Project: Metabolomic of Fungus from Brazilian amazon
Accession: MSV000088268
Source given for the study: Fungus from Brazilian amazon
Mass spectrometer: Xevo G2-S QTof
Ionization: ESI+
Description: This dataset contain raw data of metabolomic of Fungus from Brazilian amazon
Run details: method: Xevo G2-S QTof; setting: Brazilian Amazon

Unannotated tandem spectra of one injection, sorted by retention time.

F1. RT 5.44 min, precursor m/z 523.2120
m/e, intensity
175.0797, 233
195.0187, 203
209.0332, 164
219.0542, 244
259.0486, 164
289.0636, 309
317.0575, 274
357.0891, 164
358.0972, 195
373.1230, 916
374.1212, 185
390.1264, 317
391.1336, 180
416.1386, 276
428.1783, 863
429.1838, 285
431.1684, 183
434.1496, 260
446.1901, 999
447.1927, 410
488.2055, 647
489.2060, 172

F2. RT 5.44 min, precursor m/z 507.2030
m/e, intensity
121.0690, 5
263.1023, 7
443.1595, 5
470.0786, 11
493.2465, 7
498.2261, 5
499.7445, 5
507.2091, 999

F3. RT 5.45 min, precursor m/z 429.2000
m/e, intensity
102.0344, 999
104.0324, 102
121.0663, 105
123.0519, 97
130.0657, 76
145.0691, 73
153.0563, 102
161.0623, 75
175.0815, 168
179.0732, 111
187.0744, 125
187.0835, 89
234.1557, 114
235.0796, 80
263.0706, 115
291.0708, 143
292.0740, 77
295.0948, 111
323.0976, 163
327.0927, 79
342.1147, 111
355.1214, 74

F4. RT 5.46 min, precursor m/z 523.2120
m/e, intensity
102.0345, 116
111.0212, 91
175.0759, 82
190.0993, 83
209.0271, 89
237.0573, 85
259.0433, 137
317.0507, 126
319.0640, 146
341.0852, 84
358.0875, 183
359.0968, 104
372.1029, 138
373.1116, 733
374.1143, 182
416.1301, 284
417.1341, 105
428.1669, 999
429.1693, 299
430.1454, 103
446.1776, 289
488.1904, 99

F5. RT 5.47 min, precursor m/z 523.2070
m/e, intensity
445.1698, 14
463.1807, 32
464.1836, 9
505.1909, 30
506.1956, 9
523.2026, 999

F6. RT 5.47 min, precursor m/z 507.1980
m/e, intensity
121.0661, 12
131.0709, 11
175.0763, 11
207.0970, 12
261.1119, 7
270.8402, 9
285.1501, 7
297.1147, 8
324.3093, 8
435.1768, 9
445.0962, 8
447.1160, 10
447.1819, 10
451.1486, 11
463.1520, 11
465.1841, 8
469.0488, 7
479.1610, 49
480.1668, 16
492.2147, 13
493.2145, 9
507.1952, 999

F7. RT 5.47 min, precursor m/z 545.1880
m/e, intensity
121.0645, 16
430.1070, 18
431.1122, 13
485.1637, 999
485.2699, 10
486.1667, 315
487.1676, 107
488.1687, 25
489.1581, 11
528.2570, 14
545.1866, 413

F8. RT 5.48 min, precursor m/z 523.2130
m/e, intensity
102.0354, 7
111.0214, 6
445.1755, 11
463.1867, 33
464.1902, 12
505.1980, 30
506.2026, 8
523.2097, 999

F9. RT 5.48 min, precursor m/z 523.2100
m/e, intensity
239.0784, 32
371.1008, 30
373.1169, 86
389.1131, 61
401.1475, 72
413.1483, 68
414.1518, 31
416.1365, 61
419.1592, 71
428.1719, 42
445.1758, 999
446.1795, 357
447.1761, 112
461.1705, 34
463.1866, 979
464.1913, 330
465.1882, 111
466.1906, 31
505.1982, 469
506.2025, 149
507.1996, 49
523.2093, 440

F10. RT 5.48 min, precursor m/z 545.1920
m/e, intensity
121.0668, 13
430.1017, 11
485.1649, 999
486.1682, 341
487.1658, 97
488.1662, 28
528.2538, 11
545.1873, 373

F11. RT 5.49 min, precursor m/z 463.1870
m/e, intensity
137.0604, 11
203.1806, 11
205.0869, 89
226.1180, 17
331.0526, 8
372.7191, 10
419.1062, 9
422.6641, 12
424.1846, 11
425.0510, 12
426.1731, 16
431.2234, 9
445.1721, 56
446.1799, 9
447.1280, 10
447.2195, 10
448.1757, 16
463.1846, 999

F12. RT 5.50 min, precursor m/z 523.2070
m/e, intensity
102.0329, 28
237.0585, 32
239.0731, 33
373.1085, 89
374.1125, 25
389.1042, 38
401.1408, 51
413.1401, 66
414.1462, 32
416.1263, 48
419.1509, 51
428.1638, 50
445.1671, 999
446.1701, 315
447.1688, 106
448.1622, 24
463.1775, 875
464.1814, 282
465.1786, 116
505.1874, 327
506.1909, 114
507.1898, 46
